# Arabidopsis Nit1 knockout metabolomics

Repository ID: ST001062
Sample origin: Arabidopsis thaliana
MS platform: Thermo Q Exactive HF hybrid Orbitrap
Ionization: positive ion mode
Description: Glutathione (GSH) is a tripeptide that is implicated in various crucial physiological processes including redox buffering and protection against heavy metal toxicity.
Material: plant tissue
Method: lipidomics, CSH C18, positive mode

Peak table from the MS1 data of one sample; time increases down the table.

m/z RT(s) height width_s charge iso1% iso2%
197.0811 484 4.9e5 3 - - -
152.1397 484 4.3e5 4 - - -
308.2078 484 3.7e5 21 - - -
883.0372 485 7.6e5 4 2 119 -
820.6951 485 6.1e5 4 1 18 -
304.2106 485 3.8e5 6 - - -
160.9030 485 3.8e5 4 - - -
131.1626 486 2.0e6 28 - - -
163.1331 486 2.0e6 61 - - -
671.6392 486 1.9e6 5 - - -
715.5471 486 1.4e6 5 1 35 -
180.1598 486 3.3e5 23 - - -
823.6430 486 1.4e6 6 1 54 -
705.5186 486 1.1e6 3 1 50 44
684.6522 486 4.2e5 1 - - -
663.4547 486 3.9e5 2 - - -
543.4933 486 3.7e5 3 1 26 -
844.7036 486 3.7e5 5 1 62 -
898.7268 486 3.7e5 2 - - -
925.7113 486 3.6e5 5 1 57 -
665.5370 486 3.3e5 5 - - -
230.1406 487 3.8e5 20 - - -
214.0318 487 3.6e5 19 - - -
749.6243 488 5.4e5 5 - - -
750.6272 488 4.2e5 4 1 34 -
830.6634 488 3.9e5 4 1 57 -
849.6592 489 4.4e5 3 1 61 -
708.6302 489 6.4e5 4 1 49 -
212.0746 490 4.1e5 22 - - -
413.2669 491 2.6e6 6 1 29 5
226.9517 491 6.8e5 7 - - -
547.5098 491 6.4e5 6 1 46 -
216.9231 491 5.9e5 7 - - -
703.6013 491 3.7e5 3 1 54 -
317.1154 492 4.7e5 7 1 29 -
323.1972 492 3.9e5 13 - - -
716.6525 492 2.5e6 4 1 47 13
436.3427 492 7.6e5 10 1 31 -
425.3786 492 5.9e5 4 1 35 -
325.2211 492 5.2e5 14 - - -
279.1776 492 3.8e5 25 - - -
698.6459 492 4.5e5 4 1 65 31
130.1615 492 3.6e5 14 - - -
966.2649 493 8.5e5 3 1 92 66
409.3836 493 5.0e5 3 1 36 -
167.0342 493 4.4e5 7 - - -
532.4405 493 4.0e5 16 - - -
209.0812 493 1.3e6 6 1 10 -
191.0707 493 1.0e6 6 1 17 -
784.5496 493 4.4e5 5 1 38 -
676.6043 493 4.1e5 3 - - -
644.5989 493 3.5e5 3 1 53 -
846.2944 494 1.0e6 4 - - -
720.6530 494 4.5e5 4 1 48 -
194.1214 494 3.5e5 10 - - -
847.2953 495 8.9e5 4 1 76 51
599.5033 495 8.5e5 4 1 42 -
597.4890 495 3.4e6 4 1 40 -
595.4719 495 6.0e5 4 1 60 -
765.0097 495 3.5e5 4 2 111 -
769.4882 495 3.5e5 6 - - -
615.5360 495 1.1e6 5 - - -
694.6364 495 4.5e5 3 1 52 -
754.6514 495 3.5e5 3 1 25 -
853.6335 495 3.5e5 5 - - -
835.7142 496 1.2e6 4 - - -
876.7092 496 3.4e5 3 1 53 -
214.1480 496 3.8e5 6 - - -
214.1021 497 1.3e6 16 - - -
214.0743 497 5.8e5 19 - - -
883.0374 497 4.0e5 4 2 109 -
401.2905 497 1.2e6 5 1 25 -
698.6459 498 1.9e6 3 1 48 13
681.6193 498 9.7e5 3 1 50 -
878.6631 498 5.9e5 5 1 66 -
616.5394 498 4.9e5 5 - - -
392.3398 498 4.3e5 5 - - -
663.6089 498 1.3e6 4 1 55 -
768.7235 498 5.7e5 4 1 62 -
553.4413 498 3.4e6 4 1 46 10
425.3784 498 2.3e6 4 1 33 -
134.1069 498 5.7e5 6 - - -
812.5814 498 4.1e5 4 1 50 -
134.1101 498 4.0e5 4 - - -
724.6621 498 3.9e5 4 - - -
268.2189 499 1.8e6 5 2 40 -
177.1641 499 1.3e6 5 1 15 -
391.3362 499 1.2e6 5 - - -
407.3677 499 1.2e6 5 1 41 -
203.1797 499 1.0e6 5 1 24 -
134.3585 499 9.9e5 5 - - -
413.3208 499 8.5e5 4 - - -
134.3618 499 6.3e5 4 - - -
231.2110 499 6.3e5 5 - - -
595.4903 499 6.3e5 4 - - -
445.3828 499 5.9e5 4 1 21 -
325.2895 499 5.3e5 4 - - -
457.3837 499 5.3e5 5 1 22 -
444.3754 499 5.2e5 5 - - -
338.3422 499 4.5e5 13 - - -
335.2739 499 4.3e5 3 - - -
134.6096 499 3.6e5 4 - - -
778.5193 499 3.4e5 3 2 70 -
863.6746 500 1.9e6 3 1 53 21
737.6008 500 9.0e5 3 1 55 -
217.1952 500 5.9e5 3 - - -
771.6060 500 5.7e5 3 1 45 -
327.3050 500 5.3e5 3 - - -
381.3521 500 5.1e5 3 - - -
167.0341 500 5.0e5 7 - - -
205.1954 500 3.3e5 3 - - -
213.2323 500 3.3e5 3 - - -
676.6041 501 2.6e6 5 1 53 14
749.6241 501 2.2e6 4 1 64 19
179.1645 501 1.2e6 4 - - -
766.6514 501 1.2e6 4 1 70 -
850.6188 501 1.0e6 3 1 80 -
179.1696 501 7.8e5 3 - - -
341.3210 501 7.7e5 3 - - -
477.4465 501 7.7e5 3 1 30 -
179.4153 501 7.1e5 3 - - -
479.3934 501 6.6e5 12 - - -
586.5564 501 6.3e5 2 1 20 -
744.7048 501 5.5e5 2 1 38 -
179.4203 501 4.9e5 3 - - -
492.4050 501 4.8e5 3 1 22 -
393.2913 501 4.7e5 26 - - -
1145.3488 501 4.6e5 2 1 60 51
531.4933 501 4.5e5 3 - - -
189.1640 501 4.2e5 4 - - -
599.5562 501 4.0e5 3 1 27 -
743.6828 501 3.7e5 3 - - -
395.3679 501 3.6e5 4 - - -
259.2424 501 3.6e5 3 - - -
191.1797 501 3.6e5 4 - - -
872.5763 501 3.5e5 3 - - -
214.1020 502 1.2e6 8 - - -
868.0379 503 5.6e5 4 2 90 -
698.5883 503 2.6e6 3 1 55 9
889.6908 503 5.0e5 3 - - -
279.1415 504 4.9e5 55 - - -
981.3258 505 2.5e6 4 - - -
245.0655 505 2.5e6 3 - - -
245.3155 505 2.5e6 3 - - -
245.5651 505 2.3e6 3 2 32 -
1007.2902 505 2.3e6 3 1 100 78
409.3833 505 2.2e6 3 1 31 -
1031.2903 505 2.1e6 3 1 101 94
245.0736 505 1.5e6 3 - - -
245.3236 505 1.4e6 3 - - -
245.8150 505 1.4e6 3 2 20 -
245.5732 505 1.3e6 3 2 29 -
965.2550 505 1.0e6 4 - - -
1050.3582 505 1.0e6 3 1 88 71
245.8230 505 7.4e5 3 - - -
1038.3407 505 3.6e5 4 - - -
966.2564 505 1.0e6 3 1 90 44
812.6565 505 6.7e5 4 - - -
735.5444 505 4.9e5 2 - - -
129.1024 505 5.9e5 33 - - -
214.1041 506 1.1e6 3 - - -
714.6564 507 6.3e5 4 1 53 -
864.7065 507 2.2e6 4 1 59 22
308.2079 507 3.6e5 25 - - -
869.6649 508 1.3e6 4 1 65 -
696.6880 508 9.8e5 3 1 37 -
718.6703 508 7.9e5 3 1 30 -
658.6144 508 4.4e5 4 1 36 -
817.6122 510 3.8e6 5 - - -
839.6690 510 4.0e5 5 - - -
795.6302 510 3.2e6 4 1 58 -
819.6188 510 7.3e5 4 - - -
214.0708 510 4.5e5 4 - - -
197.0811 510 3.9e5 4 - - -
233.1125 511 5.8e5 8 - - -
882.7351 511 3.4e5 4 1 67 17
214.0743 511 7.0e5 4 - - -
818.6154 512 2.7e6 4 - - -
918.7551 512 8.3e5 5 1 77 23
840.6887 512 8.0e5 4 1 62 21
797.6377 512 5.7e5 4 1 13 -
960.8033 512 3.7e5 5 1 66 19
911.6541 512 8.2e5 5 1 57 -
917.7361 512 4.6e5 6 - - -
240.2690 513 1.6e6 4 1 16 -
214.1020 513 1.5e6 28 - - -
191.0707 514 9.5e5 10 - - -
597.4889 515 9.0e5 4 1 44 -
599.5050 515 8.5e5 4 1 52 -
522.5620 515 5.7e5 4 1 37 -
747.6088 515 3.4e5 8 - - -
766.6515 516 1.4e6 7 1 53 -
436.3427 516 5.6e5 20 1 32 -
371.2410 516 3.3e5 21 - - -
710.6460 516 6.5e5 3 1 63 -
1015.8095 518 4.4e5 5 1 50 -
323.1971 518 4.2e5 23 - - -
279.1777 518 3.8e5 26 - - -
214.1483 518 3.8e5 18 - - -
941.6532 519 9.9e5 4 1 64 23
851.6747 519 3.8e5 4 1 59 -
675.5914 520 2.0e6 4 1 44 12
670.6360 520 1.1e6 4 1 45 13
716.6723 520 7.2e5 4 1 57 18
635.5984 520 6.2e5 4 1 44 -
209.0812 521 1.3e6 5 - - -
1040.2839 521 6.1e5 3 1 99 81
279.1416 521 4.0e5 24 - - -
772.6143 522 7.4e5 6 - - -
1016.8485 522 4.4e5 3 1 86 39
773.6215 522 2.7e6 5 1 59 19
789.5955 522 6.6e5 5 1 61 22
750.6308 522 4.9e5 6 - - -
751.6392 523 1.4e6 4 1 54 14
214.0804 523 1.6e6 15 - - -
279.1455 523 4.4e5 11 - - -
214.0308 523 3.7e5 3 - - -
214.0708 523 3.3e5 6 - - -
920.3130 524 1.1e6 3 1 89 85
409.3836 525 3.6e5 5 - - -
758.0024 525 6.0e5 4 2 95 -
214.0335 525 4.0e5 25 - - -
654.6562 526 9.3e5 4 1 47 15
659.6114 526 5.1e5 4 1 50 15
131.1626 527 2.4e6 9 - - -
722.7033 527 4.0e5 4 1 44 -
704.6357 527 3.8e5 4 1 55 -
1021.8005 527 3.4e5 5 - - -
397.3836 530 3.9e5 7 - - -
865.6893 530 1.7e6 4 1 47 -
1081.3106 530 1.5e6 4 1 106 -
860.7336 530 9.3e5 4 1 55 -
1055.4056 530 8.4e5 4 - - -
144.1750 530 6.5e5 107 - - -
263.8199 531 1.9e6 4 2 55 -
1083.3096 531 1.8e6 4 1 64 33
264.0695 531 1.8e6 4 2 32 -
263.5698 531 1.7e6 4 - - -
1125.3793 531 1.3e6 3 1 65 42
1055.4322 531 1.2e6 4 1 83 60
264.0785 531 1.0e6 4 2 34 -
263.8288 531 1.0e6 4 2 55 -
263.5789 531 8.9e5 4 - - -
1039.2774 531 7.6e5 4 1 92 99
1055.1930 531 7.2e5 3 - - -
1109.3104 531 5.1e5 4 - - -
1105.3102 531 1.3e6 4 1 98 84
1124.3773 531 8.2e5 3 - - -
1108.3133 532 6.8e5 4 - - -
1055.4694 532 4.6e5 3 - - -
1086.3123 532 3.9e5 5 - - -
866.7276 533 2.5e6 5 1 73 24
871.6798 533 1.8e6 4 1 58 18
163.1331 533 1.9e6 18 - - -
920.7713 535 1.7e6 4 1 75 24
913.6698 536 1.4e6 4 1 59 34
962.8196 536 9.6e5 4 1 76 31
919.7510 536 9.3e5 3 - - -
882.7355 536 7.2e5 4 1 47 12
955.6561 536 4.8e5 3 1 62 42
167.0342 536 4.6e5 7 - - -
223.1809 536 4.4e5 3 - - -
976.8344 536 3.6e5 3 - - -
764.6357 536 4.4e5 6 1 55 -
704.6354 537 8.0e5 8 1 64 -
504.5149 537 4.6e5 3 1 40 -
279.1415 537 4.5e5 22 - - -
323.1971 537 4.4e5 22 - - -
214.0709 538 3.5e5 12 - - -
130.1615 539 4.2e5 19 - - -
214.0347 540 4.0e5 9 - - -
1017.8492 541 7.1e5 6 1 33 -
1021.8008 541 5.5e5 6 1 92 -
214.1452 542 3.3e5 11 - - -
746.0027 542 9.1e5 4 2 107 -
1016.8457 543 9.2e5 6 - - -
763.5749 543 5.0e5 4 1 42 30
773.6050 543 4.5e5 4 1 59 -
665.6244 543 4.4e5 3 1 43 -
214.1090 543 3.4e5 11 - - -
686.6463 544 6.9e5 4 1 46 -
1114.3012 546 3.8e5 4 - - -
1115.3026 546 4.3e5 3 1 105 59
214.0804 547 1.9e6 11 - - -
214.1022 547 1.5e6 23 - - -
214.0743 547 6.7e5 37 - - -
279.1455 547 4.3e5 10 - - -
214.1478 548 4.4e5 8 - - -
789.6897 549 1.5e6 4 1 65 -
749.6969 549 8.2e5 3 1 57 26
756.6875 549 4.2e5 4 1 42 -
766.7237 549 3.9e5 3 1 53 -
1044.8452 549 3.9e5 8 1 35 -
805.6635 549 3.9e5 4 1 74 -
268.3004 550 1.2e6 4 1 26 -
994.3322 550 1.7e6 3 1 87 90
414.2703 551 9.3e5 32 - - -
550.5934 551 3.8e5 3 1 39 -
1043.8422 551 3.7e5 12 - - -
317.1154 551 6.9e5 19 - - -
130.1615 551 4.1e5 17 - - -
135.0840 553 3.3e5 15 - - -
409.3834 553 3.3e5 5 - - -
413.2669 553 3.2e6 20 - - -
703.6231 553 6.3e5 3 1 47 -
579.2937 553 3.7e5 8 - - -
1129.4648 555 1.3e6 3 1 102 -
1129.4359 555 1.1e6 3 - - -
1159.3313 555 9.7e5 4 1 52 -
1198.3960 555 7.0e5 4 1 71 -
1129.5063 555 4.5e5 2 - - -
213.2319 555 3.3e5 4 - - -
125.5911 555 2.6e6 3 - - -
125.8101 555 2.5e6 3 - - -
125.4802 555 2.5e6 3 3 33 -
125.3691 555 2.2e6 3 - - -
282.3242 555 2.2e6 3 - - -
282.5738 555 2.1e6 3 2 40 -
1155.3281 555 2.1e6 3 1 98 104
282.0741 555 1.8e6 3 - - -
163.1331 555 1.8e6 9 - - -
282.8237 555 1.4e6 3 2 32 -
1129.1715 555 1.4e6 4 1 101 65
1181.3272 555 1.4e6 4 1 51 46
282.5837 555 1.2e6 3 2 34 -
282.3342 555 1.1e6 3 - - -
282.0842 555 1.1e6 3 - - -
282.8336 555 7.9e5 4 - - -
126.0322 555 4.2e5 3 - - -
214.0335 555 3.9e5 6 - - -
1130.4343 556 1.1e6 3 1 57 -
1179.3288 556 9.4e5 4 - - -
1113.2932 556 8.6e5 4 1 102 105
787.5804 557 2.2e6 5 - - -
788.5841 557 1.8e6 4 1 33 -
1180.3292 557 1.3e6 3 - - -
393.2914 557 4.6e5 3 - - -
151.0756 557 6.5e5 3 - - -
191.6591 558 2.5e6 4 2 16 -
191.9099 558 1.5e6 3 - - -
191.9155 558 9.4e5 3 - - -
829.5661 558 8.8e5 4 1 45 23
794.6811 558 5.5e5 4 - - -
191.6648 558 1.7e6 3 - - -
964.8356 558 1.1e6 3 1 70 30
915.6862 558 9.6e5 4 1 59 -
793.6624 558 8.1e5 3 - - -
922.7851 558 8.1e5 5 - - -
875.7015 558 6.0e5 4 - - -
795.6866 558 5.8e5 3 - - -
663.4554 558 4.9e5 3 - - -
599.4836 558 4.7e5 3 - - -
223.6850 558 4.5e5 3 - - -
1008.8393 558 4.1e5 6 - - -
654.6210 558 4.1e5 3 - - -
557.4354 558 3.8e5 3 - - -
214.1013 559 1.2e6 4 - - -
873.6956 559 2.9e6 6 1 53 -
543.4937 559 6.5e5 4 - - -
921.7710 559 6.5e5 7 - - -
276.1993 559 4.2e5 42 - - -
902.7208 559 3.9e5 4 - - -
923.7894 560 4.7e5 5 - - -
532.4403 560 3.5e5 12 - - -
150.0269 561 3.3e6 2 - - -
880.7197 561 1.9e6 3 1 59 19
885.6748 561 6.2e5 4 1 81 -
863.6928 561 4.3e5 3 1 66 -
214.1091 562 3.3e5 10 - - -
920.7726 563 6.7e5 4 - - -
706.6515 563 5.0e5 8 - - -
925.7277 564 5.6e5 4 1 62 22
371.2410 564 3.8e5 10 - - -
150.0269 565 3.3e6 8 - - -
214.1022 567 1.4e6 16 - - -
436.3426 568 5.4e5 18 - - -
543.4935 568 5.3e5 5 - - -
1190.3192 568 4.0e5 3 - - -
839.7262 568 3.3e5 5 1 56 -
279.1740 569 4.0e5 6 - - -
579.2939 570 5.0e5 18 1 38 -
163.1331 571 1.8e6 22 - - -
722.7191 573 4.6e5 3 1 40 -
1069.3520 574 2.0e6 3 1 95 61
1068.3510 574 1.6e6 3 - - -
410.7787 574 3.3e5 5 2 62 -
214.0804 574 1.6e6 7 - - -
279.1456 574 4.6e5 3 - - -
982.8103 575 3.6e5 3 - - -
1016.8453 575 2.6e6 5 1 78 30
1021.8003 575 1.9e6 5 1 78 33
369.3523 575 4.4e5 6 1 39 -
749.6244 575 4.2e5 3 1 51 -
772.6985 575 6.5e5 4 1 46 20
214.0339 576 4.2e5 9 - - -
477.4465 576 4.1e5 4 1 32 -
133.7014 577 8.8e5 4 3 20 -
133.5902 578 1.1e6 4 3 31 -
133.8123 578 6.0e5 3 - - -
214.0712 578 4.8e5 6 - - -
